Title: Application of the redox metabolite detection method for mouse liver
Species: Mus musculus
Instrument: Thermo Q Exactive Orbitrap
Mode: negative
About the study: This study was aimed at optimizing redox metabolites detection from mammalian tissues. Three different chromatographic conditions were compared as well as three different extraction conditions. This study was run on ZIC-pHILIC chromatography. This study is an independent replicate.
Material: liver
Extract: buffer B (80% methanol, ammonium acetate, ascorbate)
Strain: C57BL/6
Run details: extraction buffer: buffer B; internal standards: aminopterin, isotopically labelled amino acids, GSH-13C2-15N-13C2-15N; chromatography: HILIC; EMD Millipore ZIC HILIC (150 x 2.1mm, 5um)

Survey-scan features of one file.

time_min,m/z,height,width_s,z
1.26,272.883,1.1e5,3,-
1.26,232.925,3.5e4,9,-
1.26,152.035,2.5e4,51,-
1.26,84.991,2.2e4,15,-
1.29,376.862,2.3e4,11,-
1.29,139.077,2.2e4,17,-
1.31,350.870,3.6e4,14,-
1.31,107.934,2.5e4,35,-
1.31,275.169,2.4e4,7,-
1.34,96.977,9.7e4,47,-
1.36,223.134,2.5e4,8,-
1.36,312.914,2.3e4,21,-
1.36,211.134,2.2e4,23,-
1.39,93.019,3.7e4,33,-
1.39,156.952,2.5e4,41,-
1.39,175.025,2.2e4,35,-
1.44,179.056,2.6e4,45,-
1.44,200.942,2.5e4,8,-
1.44,170.082,2.2e4,42,-
1.49,156.943,2.3e4,20,-
1.49,400.868,2.2e4,19,-
1.54,112.999,2.2e4,15,-
1.56,334.896,4.3e4,11,-
1.56,260.880,2.8e4,13,-
1.56,163.077,2.3e4,20,-
1.59,162.960,8.5e4,42,-
1.61,125.097,2.6e4,30,-
1.61,126.020,2.2e4,8,-
1.64,262.153,2.4e4,3,-
1.64,239.129,2.4e4,6,-
1.64,123.009,2.2e4,17,-
1.66,103.999,3.3e4,68,-
1.66,134.895,2.7e4,8,-
1.69,272.883,6.0e4,8,-
1.69,252.073,3.0e4,21,-
1.69,142.051,2.6e4,56,-
1.71,162.093,2.2e4,48,-
1.74,841.508,1.4e5,9,1
1.74,795.522,1.0e5,9,1
1.74,461.249,8.7e4,7,2
1.74,843.524,7.1e4,9,1
1.74,815.491,5.0e4,9,-
1.74,221.155,2.5e4,12,-
1.74,92.025,2.4e4,12,-
1.76,404.761,1.4e5,7,2
1.76,793.506,1.1e5,9,1
1.76,769.508,1.1e5,9,1
1.76,791.492,1.0e5,9,1
1.76,416.761,9.6e4,7,2
1.76,585.436,9.5e4,6,1
1.76,574.452,8.2e4,7,1
1.76,618.480,6.7e4,8,1
1.76,832.515,6.2e4,9,-
1.76,881.525,5.6e4,7,-
1.76,98.398,4.5e4,7,-
1.76,909.554,4.4e4,6,1
1.76,830.500,4.1e4,7,-
1.76,855.508,3.7e4,7,-
1.76,839.493,3.7e4,7,-
1.76,98.396,3.7e4,7,-
1.76,736.523,3.6e4,6,-
1.76,871.543,3.2e4,6,-
1.76,854.504,3.0e4,6,-
1.76,473.283,2.4e4,6,-
1.76,98.509,2.2e4,6,-
1.78,604.463,5.7e4,9,1
1.78,390.746,5.6e4,7,-
1.78,588.468,4.5e4,8,1
1.78,489.278,2.4e4,6,-
1.79,473.310,1.5e5,7,1
1.79,498.930,1.0e5,7,-
1.79,421.227,1.0e5,7,1
1.79,309.174,9.7e4,15,-
1.79,402.746,7.6e4,9,2
1.79,353.201,6.6e4,15,-
1.79,462.257,5.6e4,7,2
1.79,743.490,5.2e4,9,-
1.79,341.196,4.5e4,6,-
1.79,653.517,4.4e4,6,1
1.79,397.227,4.3e4,10,-
1.79,602.447,4.0e4,7,-
1.79,831.506,3.6e4,7,-
1.79,655.533,3.4e4,6,1
1.79,321.211,3.3e4,9,-
1.79,616.464,3.2e4,9,1
1.79,434.238,3.2e4,10,-
1.79,457.279,3.1e4,7,-
1.79,353.216,2.7e4,4,-
1.79,105.056,2.4e4,29,-
1.79,590.447,2.2e4,7,-
1.81,340.204,1.6e5,12,-
1.81,790.540,1.2e5,19,1
1.81,432.222,1.1e5,9,1
1.81,890.560,9.2e4,15,1
1.81,945.360,7.2e4,7,1
1.81,313.078,6.8e4,16,-
1.81,761.501,5.2e4,13,-
1.81,337.206,4.8e4,8,-
1.81,298.156,4.8e4,16,-
1.81,391.247,3.4e4,7,-
